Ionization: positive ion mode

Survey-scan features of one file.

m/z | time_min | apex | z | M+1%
141.001 | 11.72 | 2.2e1 | - | -
112.963 | 11.72 | 7.8e0 | - | -
112.521 | 11.73 | 1.7e1 | - | -
113.024 | 11.73 | 1.5e1 | - | -
100.015 | 11.73 | 1.2e1 | - | -
145.973 | 11.73 | 9.1e0 | - | -
114.019 | 11.73 | 5.1e0 | - | -
111.986 | 11.74 | 1.6e1 | - | -
154.967 | 11.74 | 9.1e0 | - | -
101.511 | 11.74 | 8.8e0 | - | -
183.995 | 11.74 | 6.9e0 | - | -
111.523 | 11.75 | 2.9e1 | - | -
100.969 | 11.75 | 7.1e0 | - | -
113.967 | 11.75 | 4.3e1 | - | -
184.993 | 11.75 | 3.5e1 | - | -
522.283 | 11.75 | 2.2e1 | - | -
507.281 | 11.76 | 1.1e1 | - | -
497.347 | 11.76 | 9.1e0 | - | -
201.011 | 11.77 | 1.9e1 | - | -
243.903 | 11.77 | 9.1e0 | - | -
102.136 | 11.78 | 8.1e0 | - | -
258.887 | 11.78 | 6.1e0 | - | -
113.971 | 11.80 | 3.7e1 | - | -
111.525 | 11.80 | 3.2e1 | - | -
112.970 | 11.80 | 9.6e0 | - | -
241.895 | 11.80 | 2.5e1 | - | -
102.519 | 11.80 | 5.1e0 | - | -
110.025 | 11.81 | 2.9e1 | - | -
130.973 | 11.82 | 1.4e1 | - | -
156.995 | 11.82 | 7.2e0 | - | -
130.015 | 11.82 | 5.5e0 | - | -
141.002 | 11.83 | 2.2e1 | - | -
110.022 | 11.84 | 3.8e1 | - | -
243.892 | 11.84 | 1.6e1 | - | -
112.526 | 11.84 | 1.6e1 | - | -
101.966 | 11.84 | 5.1e0 | - | -
115.971 | 11.85 | 2.1e1 | - | -
100.014 | 11.85 | 1.4e1 | - | -
159.975 | 11.85 | 8.1e0 | - | -
201.013 | 11.86 | 1.7e1 | - | -
165.992 | 11.86 | 1.2e1 | - | -
163.990 | 11.86 | 8.1e0 | - | -
279.243 | 11.86 | 2.1e1 | - | -
110.520 | 11.86 | 6.1e0 | - | -
572.451 | 11.87 | 1.0e1 | - | -
245.897 | 11.87 | 6.1e0 | - | -
586.468 | 11.88 | 5.1e0 | - | -
117.966 | 11.89 | 1.1e1 | - | -
511.399 | 11.89 | 8.0e0 | - | -
109.025 | 11.89 | 4.1e0 | - | -
223.997 | 11.90 | 1.5e1 | - | -
112.520 | 11.91 | 1.8e1 | - | -
572.441 | 11.91 | 1.4e1 | - | -
114.014 | 11.91 | 5.1e0 | - | -
100.018 | 11.91 | 1.4e1 | - | -
433.255 | 11.92 | 1.4e1 | - | -
102.035 | 11.92 | 5.1e0 | - | -
101.508 | 11.93 | 7.1e0 | - | -
445.325 | 11.94 | 4.1e1 | - | -
396.342 | 11.95 | 4.3e1 | - | -
484.395 | 11.95 | 4.2e1 | 1 | 24
130.972 | 11.95 | 1.7e1 | - | -
156.986 | 11.95 | 1.1e1 | - | -
313.240 | 11.96 | 2.6e1 | - | -
336.300 | 11.96 | 2.4e1 | - | -
291.265 | 11.96 | 2.2e1 | - | -
528.422 | 11.96 | 2.1e1 | - | -
145.964 | 11.96 | 1.2e1 | - | -
110.524 | 11.96 | 6.1e0 | - | -
107.075 | 11.96 | 5.1e0 | - | -
110.980 | 11.96 | 5.1e0 | - | -
410.359 | 11.97 | 3.8e1 | - | -
112.520 | 11.97 | 1.9e1 | - | -
393.332 | 11.97 | 1.3e1 | - | -
108.030 | 11.97 | 5.1e0 | - | -
102.096 | 11.98 | 1.5e1 | - | -
352.309 | 11.98 | 1.4e1 | - | -
512.410 | 11.98 | 6.1e0 | - | -
282.928 | 11.98 | 5.1e0 | - | -
380.339 | 11.99 | 4.3e1 | - | -
224.001 | 11.99 | 1.3e1 | - | -
243.891 | 11.99 | 1.1e1 | - | -
114.022 | 11.99 | 4.1e0 | - | -
455.301 | 12.01 | 8.1e0 | - | -
161.979 | 12.01 | 6.1e0 | - | -
165.994 | 12.02 | 1.9e1 | - | -
128.951 | 12.02 | 1.5e1 | - | -
490.362 | 12.02 | 4.1e0 | - | -
484.387 | 12.02 | 2.6e1 | - | -
223.994 | 12.02 | 1.8e1 | - | -
159.975 | 12.02 | 7.6e0 | - | -
366.331 | 12.03 | 3.2e1 | - | -
503.381 | 12.03 | 6.1e0 | - | -
101.513 | 12.04 | 8.8e0 | - | -
102.092 | 12.05 | 1.0e1 | - | -
101.071 | 12.05 | 9.1e0 | - | -
481.392 | 12.05 | 4.1e0 | - | -
105.960 | 12.06 | 3.0e0 | - | -
371.292 | 12.07 | 1.9e1 | - | -
149.031 | 12.07 | 6.1e0 | - | -
115.969 | 12.08 | 3.1e1 | - | -
140.960 | 12.08 | 1.3e1 | - | -
180.991 | 12.08 | 5.1e0 | - | -
184.992 | 12.08 | 3.1e1 | - | -
145.960 | 12.08 | 1.6e1 | - | -
528.412 | 12.08 | 1.5e1 | - | -
101.970 | 12.08 | 5.6e0 | - | -
160.986 | 12.08 | 4.1e0 | - | -
130.975 | 12.09 | 1.8e1 | - | -
489.348 | 12.09 | 1.2e1 | - | -
112.524 | 12.11 | 1.9e1 | - | -
277.193 | 12.11 | 1.7e1 | - | -
124.966 | 12.12 | 8.1e0 | - | -
143.965 | 12.13 | 3.7e1 | - | -
158.969 | 12.14 | 3.4e1 | - | -
498.350 | 12.14 | 1.0e1 | - | -
102.029 | 12.14 | 7.1e0 | - | -
273.895 | 12.14 | 4.1e0 | - | -
357.272 | 12.15 | 3.7e1 | 1 | 24
424.368 | 12.15 | 2.5e1 | - | -
100.014 | 12.15 | 1.4e1 | - | -
102.513 | 12.15 | 6.5e0 | - | -
130.013 | 12.15 | 4.1e0 | - | -
140.995 | 12.16 | 2.5e1 | - | -
381.351 | 12.16 | 8.1e0 | - | -
423.343 | 12.17 | 1.3e1 | - | -
101.014 | 12.17 | 9.1e0 | - | -
295.899 | 12.17 | 5.1e0 | - | -
349.312 | 12.18 | 1.7e1 | - | -
101.075 | 12.18 | 1.5e1 | - | -
130.968 | 12.18 | 1.3e1 | - | -
401.296 | 12.19 | 4.0e1 | - | -
394.349 | 12.19 | 7.1e0 | - | -
137.968 | 12.19 | 1.3e1 | - | -
241.891 | 12.20 | 1.9e1 | - | -
137.973 | 12.20 | 1.2e1 | - | -
110.523 | 12.20 | 5.1e0 | - | -
272.881 | 12.20 | 4.1e0 | - | -
101.509 | 12.21 | 1.0e1 | - | -
523.367 | 12.22 | 1.4e1 | - | -
149.978 | 12.22 | 9.1e0 | - | -
117.965 | 12.23 | 1.1e1 | - | -
124.968 | 12.23 | 9.1e0 | - | -
101.973 | 12.23 | 4.1e0 | - | -
113.972 | 12.24 | 4.2e1 | - | -
395.365 | 12.24 | 6.1e0 | - | -
184.989 | 12.24 | 3.8e1 | - | -
140.999 | 12.25 | 3.0e1 | - | -
107.076 | 12.25 | 6.6e0 | - | -
101.073 | 12.26 | 1.4e1 | - | -
102.094 | 12.27 | 1.3e1 | - | -
125.971 | 12.27 | 1.0e1 | - | -
102.512 | 12.27 | 5.6e0 | - | -
145.936 | 12.27 | 5.3e0 | - | -
126.974 | 12.28 | 5.1e0 | - | -
112.520 | 12.29 | 2.7e1 | - | -
110.522 | 12.29 | 5.1e0 | - | -
100.963 | 12.29 | 5.1e0 | - | -
158.969 | 12.31 | 3.0e1 | - | -
155.972 | 12.31 | 6.1e0 | - | -
488.394 | 12.31 | 5.1e0 | - | -
113.521 | 12.32 | 5.1e0 | - | -
109.524 | 12.33 | 5.1e0 | - | -
102.034 | 12.33 | 4.1e0 | - | -
115.970 | 12.34 | 2.7e1 | - | -
223.997 | 12.34 | 1.6e1 | - | -
313.923 | 12.34 | 7.1e0 | - | -
102.007 | 12.34 | 3.0e0 | - | -
144.994 | 12.35 | 1.1e1 | - | -
272.885 | 12.35 | 7.1e0 | - | -
213.891 | 12.35 | 6.1e0 | - | -
101.011 | 12.35 | 8.0e0 | - | -
182.180 | 12.35 | 4.1e0 | - | -
143.965 | 12.36 | 3.9e1 | - | -
241.892 | 12.36 | 2.1e1 | - | -
165.993 | 12.36 | 1.6e1 | - | -
393.337 | 12.37 | 7.1e0 | - | -
158.965 | 12.38 | 2.9e1 | - | -
154.972 | 12.38 | 1.5e1 | - | -
149.035 | 12.38 | 6.1e0 | - | -
185.990 | 12.39 | 1.3e1 | - | -
169.985 | 12.39 | 8.1e0 | - | -
137.972 | 12.40 | 1.4e1 | - | -
150.000 | 12.40 | 5.6e0 | - | -
113.019 | 12.41 | 2.2e1 | - | -
110.527 | 12.41 | 7.6e0 | - | -
158.001 | 12.41 | 6.5e0 | - | -
145.964 | 12.41 | 1.5e1 | - | -
201.012 | 12.42 | 1.5e1 | - | -
115.969 | 12.43 | 2.6e1 | - | -
112.523 | 12.43 | 1.8e1 | - | -
261.229 | 12.43 | 3.6e0 | - | -
196.006 | 12.44 | 7.9e0 | - | -
101.511 | 12.45 | 9.1e0 | - | -
144.987 | 12.46 | 1.2e1 | - | -
178.993 | 12.46 | 1.1e1 | - | -
108.022 | 12.46 | 6.8e0 | - | -
183.962 | 12.46 | 7.1e0 | - | -
117.969 | 12.47 | 1.1e1 | - | -
110.966 | 12.47 | 4.1e0 | - | -
